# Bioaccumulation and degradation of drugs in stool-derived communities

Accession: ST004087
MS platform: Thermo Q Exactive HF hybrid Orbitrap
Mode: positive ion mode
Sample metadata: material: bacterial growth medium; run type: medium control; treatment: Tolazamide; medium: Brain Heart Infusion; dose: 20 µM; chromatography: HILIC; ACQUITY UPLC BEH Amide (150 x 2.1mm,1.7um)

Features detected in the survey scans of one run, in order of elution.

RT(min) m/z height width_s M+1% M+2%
0.34 167.1543 4.3e6 1 - -
0.34 116.1072 4.2e6 1 - -
0.34 464.7228 3.7e6 1 17 24
0.34 336.8028 3.6e6 2 - -
0.34 142.9620 3.4e6 2 14 -
0.34 233.9148 3.3e6 1 - -
0.34 235.9131 3.2e6 1 - -
0.34 159.1492 3.0e6 1 - -
0.34 72.0813 2.7e6 2 - -
0.34 140.9618 2.4e6 2 - -
0.34 157.1337 2.3e6 1 - -
0.34 142.9591 2.2e6 2 - -
0.34 111.9686 2.1e6 2 - -
0.34 131.9618 2.0e6 1 - -
0.34 182.1652 1.8e6 1 - -
0.34 88.0761 1.7e6 1 - -
0.34 145.9544 1.7e6 2 - -
0.34 145.9792 1.6e6 1 - -
0.34 144.1384 1.6e6 1 - -
0.34 286.8917 1.6e6 2 - -
0.34 155.1179 1.5e6 1 - -
0.34 130.0976 1.5e6 1 - -
0.34 100.9323 1.1e6 2 - -
0.34 291.8846 1.0e6 3 - -
0.34 141.9524 1.0e6 1 - -
0.34 130.9665 9.3e5 2 - -
0.34 462.7273 9.2e5 1 27 -
0.34 238.2277 8.9e5 1 - -
0.34 147.9775 8.7e5 1 - -
0.34 368.7936 7.4e5 1 - -
0.34 96.0811 7.3e5 2 - -
0.34 100.1124 6.8e5 2 - -
0.34 212.0741 6.6e5 1 - -
0.34 118.1228 6.6e5 1 - -
0.34 114.9644 6.5e5 2 - -
0.34 334.8075 6.3e5 2 - -
0.34 146.9476 6.3e5 1 - -
0.34 141.9275 6.2e5 2 - -
0.34 131.9300 6.0e5 1 - -
0.34 96.9615 5.9e5 2 - -
0.34 119.0898 5.2e5 4 - -
0.34 125.1074 5.1e5 2 - -
0.34 99.0109 4.5e5 1 - -
0.34 363.8014 4.5e5 1 - -
0.34 338.8033 4.4e5 2 - -
0.34 354.7690 3.8e5 2 - -
0.34 286.8547 3.5e5 2 - -
0.34 155.9743 3.5e5 2 - -
0.34 127.0980 3.3e5 1 - -
0.34 285.8936 4.5e6 2 - -
0.34 118.0653 3.0e6 4 - -
0.34 143.9592 2.9e6 2 - -
0.34 364.7977 2.2e6 1 11 90
0.34 72.9376 1.8e6 2 - -
0.34 180.1595 1.7e6 3 - -
0.34 128.9509 1.3e6 2 - -
0.34 107.0706 1.3e6 3 - -
0.34 157.9739 1.2e6 2 - -
0.34 95.9738 9.8e5 2 - -
0.34 161.9698 9.8e5 2 - -
0.34 332.9110 9.2e5 3 28 -
0.34 116.9722 9.0e5 1 - -
0.34 177.9797 7.6e5 2 - -
0.34 314.8498 6.4e5 2 - -
0.34 400.8452 6.1e5 3 - -
0.34 125.9724 5.8e5 6 - -
0.34 98.9618 5.8e5 2 - -
0.34 112.9562 4.9e5 2 - -
0.34 304.9024 4.9e5 1 - -
0.34 114.9565 4.6e5 2 - -
0.34 362.8022 4.4e5 1 - -
0.34 313.9287 4.3e5 3 - -
0.34 118.9676 4.1e5 1 - -
0.34 71.9714 4.0e5 2 - -
0.34 506.7512 4.0e5 2 - -
0.34 152.9949 3.6e5 4 - -
0.34 98.9725 3.4e5 2 - -
0.34 243.0064 3.4e5 2 - -
0.34 623.6842 3.4e5 2 - -
0.35 140.9958 2.7e6 6 - -
0.35 166.0976 1.8e6 3 - -
0.35 142.9912 1.1e6 4 - -
0.35 377.8292 7.1e5 2 - -
0.35 279.1591 6.8e5 3 - -
0.35 207.1242 5.4e5 3 - -
0.35 202.1227 5.0e5 3 - -
0.35 327.0081 4.9e5 3 - -
0.35 107.5176 4.8e5 3 - -
0.35 96.9722 3.9e5 2 - -
0.35 247.0376 3.6e5 2 - -
0.35 160.9645 3.3e5 3 - -
0.36 326.9202 2.7e6 3 - -
0.36 110.5220 1.5e6 2 - -
0.36 692.3458 1.4e6 2 55 53
0.36 708.5113 6.5e5 2 - -
0.36 158.1540 5.6e5 4 - -
0.36 209.9460 5.0e5 3 - -
0.36 548.5043 4.2e5 1 - -
0.36 419.3157 3.6e5 3 - -
0.36 610.1841 3.5e5 2 - -
0.36 86.0968 2.6e6 2 - -
0.36 680.4806 1.4e6 2 43 -
0.36 536.1657 1.1e6 2 42 -
0.36 433.8192 8.9e5 3 - -
0.36 663.4537 7.6e5 2 63 -
0.36 228.0075 5.4e5 6 - -
0.36 195.9935 3.6e5 3 - -
0.36 230.1401 3.6e5 2 - -
0.37 125.0711 1.8e6 4 - -
0.37 61.0402 1.2e6 3 - -
0.37 201.9911 7.7e5 4 - -
0.37 129.9588 7.6e5 7 - -
0.37 355.8762 6.8e5 3 - -
0.37 475.3104 6.6e5 2 - -
0.37 660.5774 5.2e5 2 - -
0.37 391.2844 3.6e5 2 - -
0.37 150.0583 3.5e5 4 - -
0.38 605.3918 2.0e6 2 45 -
0.38 226.0121 1.2e6 6 - -
0.38 488.1940 1.2e6 2 - -
0.38 96.3100 5.8e5 2 - -
0.38 231.1856 4.9e5 2 - -
0.38 87.0445 1.9e6 2 - -
0.38 205.1436 1.8e6 2 - -
0.38 338.3416 1.6e6 2 - -
0.38 110.5220 1.5e6 2 - -
0.38 602.4274 6.4e5 2 - -
0.38 585.4005 5.7e5 2 - -
0.38 105.0702 4.9e5 1 - -
0.38 384.3477 3.8e5 3 - -
0.38 83.0608 3.3e5 3 - -
0.39 179.1543 2.0e6 2 - -
0.40 130.0500 2.4e6 2 - -
0.40 559.1653 2.2e6 2 - -
0.40 600.1922 2.0e6 2 - -
0.40 313.6882 1.9e6 2 - -
0.40 454.2612 1.9e6 2 - -
0.40 359.3159 1.7e6 2 - -
0.40 213.1386 1.5e6 2 - -
0.40 248.1479 1.4e6 2 - -
0.40 217.1071 1.0e6 3 - -
0.40 239.1279 8.7e5 3 - -
0.40 175.1190 8.7e5 7 - -
0.40 250.1647 8.5e5 2 - -
0.40 163.0755 7.5e5 2 - -
0.40 376.3426 6.9e5 2 - -
0.40 602.1923 4.7e5 2 - -
0.40 165.1387 4.2e5 2 - -
0.40 211.0866 4.2e6 2 - -
0.40 331.2842 3.6e6 2 25 -
0.40 329.1642 3.3e6 2 - -
0.40 98.0967 2.6e6 2 - -
0.40 78.2842 2.4e6 2 - -
0.40 234.1322 2.2e6 2 - -
0.40 426.2307 2.1e6 2 - -
0.40 172.9564 2.0e6 2 - -
0.40 310.5985 1.9e6 2 - -
0.40 78.2857 1.8e6 2 - -
0.40 500.2671 1.5e6 2 - -
0.40 69.2511 1.5e6 2 - -
0.40 141.1027 1.4e6 2 - -
0.40 155.0172 1.4e6 2 - -
0.40 135.0918 1.4e6 3 - -
0.40 297.1147 8.0e5 2 - -
0.40 174.9534 7.3e5 2 - -
0.40 661.2242 7.2e5 2 - -
0.40 78.5324 6.9e5 2 - -
0.40 147.1128 6.8e5 6 - -
0.40 155.8145 6.7e5 2 - -
0.40 369.2466 6.3e5 2 - -
0.40 385.2265 6.2e5 2 - -
0.40 83.5289 6.0e5 2 - -
0.40 239.2370 4.5e5 2 - -
0.40 106.0502 3.3e5 8 - -
0.41 572.1609 3.3e6 2 30 20
0.41 531.1342 2.9e6 2 32 -
0.41 355.2851 1.9e6 2 - -
0.41 472.2352 1.7e6 2 - -
0.41 375.1465 1.1e6 2 - -
0.41 91.0548 1.0e6 4 - -
0.41 151.1230 8.1e5 2 - -
0.41 313.2733 7.5e5 3 - -
0.41 401.2405 6.4e5 2 - -
0.41 132.0808 6.3e5 2 - -
0.41 178.1227 5.8e5 2 - -
0.41 83.5303 5.8e5 2 - -
0.41 64.0163 5.7e5 11 - -
0.41 356.1745 5.3e5 2 - -
0.42 119.0857 2.8e6 2 - -
0.42 310.1220 2.5e6 2 - -
0.42 373.2954 1.8e6 2 - -
0.42 183.0309 4.3e5 5 - -
0.42 149.1174 3.7e6 1 - -
0.42 151.0755 1.5e6 1 - -
0.42 229.1335 1.5e6 2 - -
0.42 146.0601 1.5e6 1 - -
0.42 185.9833 4.7e5 7 - -
0.42 202.1228 4.2e5 9 - -
0.42 92.0372 4.2e5 6 - -
0.42 110.5190 3.4e5 4 - -
0.43 200.9958 4.2e6 12 - -
0.43 181.1335 4.1e6 2 - -
0.43 326.9201 3.8e6 2 63 -
0.43 224.0117 3.5e6 3 - -
0.43 207.1857 3.5e6 1 - -
0.43 138.0914 3.4e6 2 - -
0.43 116.1436 3.4e6 2 - -
0.43 210.1125 3.3e6 4 - -
0.43 222.1852 3.1e6 3 - -
0.43 393.1220 3.0e6 1 - -
0.43 430.2009 2.7e6 1 - -
0.43 181.9883 2.7e6 7 - -
0.43 422.3478 2.3e6 1 - -
0.43 368.1269 2.2e6 1 - -
0.43 274.2739 1.9e6 1 - -
0.43 179.1544 1.9e6 1 - -
0.43 120.0446 1.9e6 2 - -
0.43 170.1176 1.9e6 2 - -
0.43 218.1175 1.7e6 1 - -
0.43 99.0140 1.7e6 1 - -
0.43 354.1112 1.7e6 1 - -
0.43 184.1333 1.7e6 1 - -
0.43 95.0607 1.7e6 1 - -
0.43 138.0550 1.6e6 7 - -
0.43 223.9884 1.6e6 9 - -
0.43 195.1493 1.6e6 1 - -
0.43 241.1698 1.6e6 1 - -
0.43 112.0182 1.5e6 2 - -
0.43 130.1591 1.5e6 2 - -
0.43 102.0916 1.5e6 2 - -
0.43 253.1547 1.4e6 1 - -
0.43 194.1175 1.2e6 2 - -
0.43 182.1176 1.2e6 3 - -
0.43 267.1704 1.2e6 1 - -
0.43 219.1129 1.2e6 2 - -
0.43 317.2078 1.2e6 1 - -
0.43 166.1227 1.2e6 1 - -
0.43 164.1071 1.1e6 3 - -
0.43 230.1176 1.1e6 1 - -
0.43 102.0553 1.1e6 2 - -
0.43 65.0061 1.0e6 3 - -
0.43 219.1744 1.0e6 1 - -
0.43 215.1178 1.0e6 1 - -
0.43 135.1017 9.7e5 1 - -
0.43 190.0861 9.7e5 2 - -
0.43 223.1442 9.5e5 1 - -
0.43 208.0969 9.3e5 1 - -
0.43 224.1282 8.5e5 1 - -
0.43 193.0972 8.5e5 3 - -
0.43 201.1023 8.2e5 1 - -
0.43 150.0915 7.9e5 2 - -
0.43 212.1414 7.6e5 1 - -
0.43 184.0969 7.5e5 2 - -
0.43 236.1281 7.4e5 2 - -
0.43 148.0757 7.3e5 2 - -
0.43 135.0839 7.2e5 1 - -
0.43 196.0480 7.1e5 2 - -
0.43 182.9396 6.8e5 6 - -
0.43 305.2184 6.6e5 2 - -
0.43 186.0914 6.6e5 1 - -
0.43 109.5218 6.3e5 6 - -
0.43 205.0172 5.7e5 3 - -
0.43 111.9686 5.4e5 2 - -
0.43 242.1387 5.1e5 3 - -
0.43 233.1284 5.1e5 2 - -
0.43 172.1332 4.9e5 2 - -
0.43 181.9930 4.8e5 7 - -
0.43 168.0655 4.5e5 2 - -
0.43 179.0816 4.1e5 2 - -
0.43 249.1233 4.0e5 2 - -
0.43 88.1125 4.0e6 14 - -
0.43 111.0205 3.4e6 7 - -
0.43 213.1597 3.4e6 1 - -
0.43 433.8189 2.3e6 1 - -
0.43 90.0553 2.3e6 16 - -
0.43 359.8187 2.3e6 1 - -
0.43 207.1128 2.1e6 2 - -
0.43 193.1336 2.1e6 1 - -
0.43 285.8935 1.8e6 2 - -
0.43 179.1179 1.7e6 2 - -
0.43 261.1598 1.7e6 1 - -
0.43 342.1813 1.6e6 1 - -
0.43 178.0863 1.6e6 2 - -
0.43 453.3074 1.5e6 2 - -
0.43 405.8241 1.4e6 1 - -
0.43 255.2180 1.4e6 1 - -
0.43 356.2542 1.4e6 1 - -
0.43 140.0706 1.3e6 2 - -
0.43 196.1332 1.3e6 2 - -
0.43 168.1020 1.2e6 7 - -
0.43 311.0689 1.2e6 1 - -
0.43 247.1441 1.2e6 2 - -
0.43 169.9773 1.1e6 7 - -
0.43 246.8623 1.1e6 1 - -
0.43 120.0810 1.1e6 11 - -
0.43 209.1285 1.1e6 9 - -
0.43 196.0969 1.1e6 8 - -
0.43 301.2122 1.1e6 1 - -
0.43 354.2387 1.0e6 2 - -
0.43 158.0271 1.0e6 3 - -
0.43 183.1494 1.0e6 1 - -
0.43 241.0971 1.0e6 2 - -
0.43 532.0105 9.1e5 2 - -
0.43 136.0758 9.0e5 3 - -
0.43 88.0761 9.0e5 4 - -
0.43 182.9949 8.8e5 2 - -
0.43 103.1315 8.7e5 3 - -
0.43 191.1179 8.1e5 2 - -
0.43 339.2757 8.0e5 2 - -
0.43 83.0608 7.9e5 2 - -
0.43 177.1023 7.8e5 3 - -
0.43 407.8244 7.5e5 1 - -
0.43 427.1064 7.3e5 3 - -
0.43 186.1126 7.0e5 4 - -
0.43 230.1398 6.7e5 3 - -
0.43 286.8921 6.6e5 1 - -
0.43 237.1233 6.6e5 2 - -
0.43 148.0605 6.3e5 7 - -
0.43 120.0657 5.9e5 11 - -
0.43 464.7226 5.2e5 1 - -
0.43 283.1654 4.2e5 2 - -
0.43 225.1598 4.1e5 4 - -
0.43 200.1646 4.0e5 2 - -
0.43 236.1392 3.9e5 1 - -
0.43 206.0812 3.8e5 2 - -
0.44 386.0799 2.7e6 3 - -
0.44 287.1964 1.6e6 2 - -
0.44 61.2815 7.6e5 2 - -
0.44 61.2825 5.9e5 2 - -
0.44 175.0866 5.0e5 3 - -
0.44 124.0394 4.5e5 5 - -
0.45 329.0253 4.3e6 3 13 -
0.45 183.1129 3.4e6 7 - -
0.45 158.0812 1.5e6 9 - -
0.45 146.0812 9.4e5 2 - -
0.45 107.0528 8.5e5 4 - -
0.45 311.1963 7.5e5 2 - -
0.45 126.0551 6.2e5 7 - -
0.45 306.1212 6.2e5 2 - -
0.45 169.0608 5.7e5 2 - -
0.45 127.0867 5.7e5 3 - -
0.45 154.1226 4.6e5 3 - -
0.45 384.0642 4.4e5 3 - -
0.45 170.0635 3.7e5 4 - -
0.45 270.1237 3.2e5 2 - -
0.45 370.0519 1.8e6 4 20 -
0.45 151.0867 1.7e6 8 - -
0.45 133.0762 1.3e6 2 - -
0.45 192.1132 9.2e5 2 - -
0.45 160.0758 6.4e5 5 - -
0.45 100.1124 3.6e5 7 - -
0.46 124.0759 1.9e6 4 - -
0.46 188.0930 1.8e6 3 - -
0.46 108.0810 1.3e6 2 - -
0.46 318.8865 4.9e5 4 - -
0.46 146.0436 3.2e5 4 - -
0.47 122.0966 3.9e6 3 10 -
0.47 128.0708 2.8e6 8 - -
0.47 220.1445 2.3e6 7 14 -
0.47 188.0741 1.4e6 7 - -
0.47 61.0402 1.3e6 8 - -
0.47 300.1707 1.1e6 3 - -
0.47 130.0864 1.0e6 8 - -
0.47 140.1070 9.2e5 2 - -
0.47 172.9564 7.3e5 6 - -
0.47 427.0623 5.1e5 4 - -
0.47 268.0505 4.0e5 2 - -
0.47 336.0846 3.4e5 5 - -
0.47 325.1252 3.2e5 2 - -
0.47 114.0916 4.6e6 6 8 -
0.47 281.0220 3.2e6 5 12 12
0.47 239.9954 3.0e6 5 - -
0.47 385.9256 2.0e6 3 15 15
0.47 233.1034 1.5e6 6 - -
0.47 192.1020 8.3e5 9 - -
0.47 286.1551 7.2e5 3 - -
0.47 360.0230 5.1e5 2 - -
0.47 361.9080 5.0e5 2 - -
0.47 240.1230 4.4e5 8 - -
0.47 329.0059 4.0e5 7 - -
0.47 147.0917 4.0e5 5 - -
0.47 410.1711 3.5e5 7 - -
0.47 105.9543 3.3e5 6 - -
0.47 383.9302 3.3e5 2 - -
0.48 255.0765 2.7e6 2 - -
0.48 274.0274 3.3e5 4 - -
0.49 228.1231 8.2e5 5 - -
0.49 201.1235 6.3e5 6 - -
0.49 239.0114 4.4e5 5 - -
0.49 276.1232 3.3e5 2 - -
0.49 102.1281 4.5e6 2 - -
0.49 315.1916 9.5e5 2 - -
0.49 230.1751 6.0e5 2 - -
0.50 354.2389 1.1e6 3 - -
0.50 194.1289 1.1e6 7 - -
0.50 327.1916 7.9e5 3 - -
0.50 216.1596 7.7e5 2 - -
0.51 86.0968 3.2e6 12 7 -
0.51 140.0900 2.5e6 5 - -
0.51 121.0762 1.9e6 5 - -
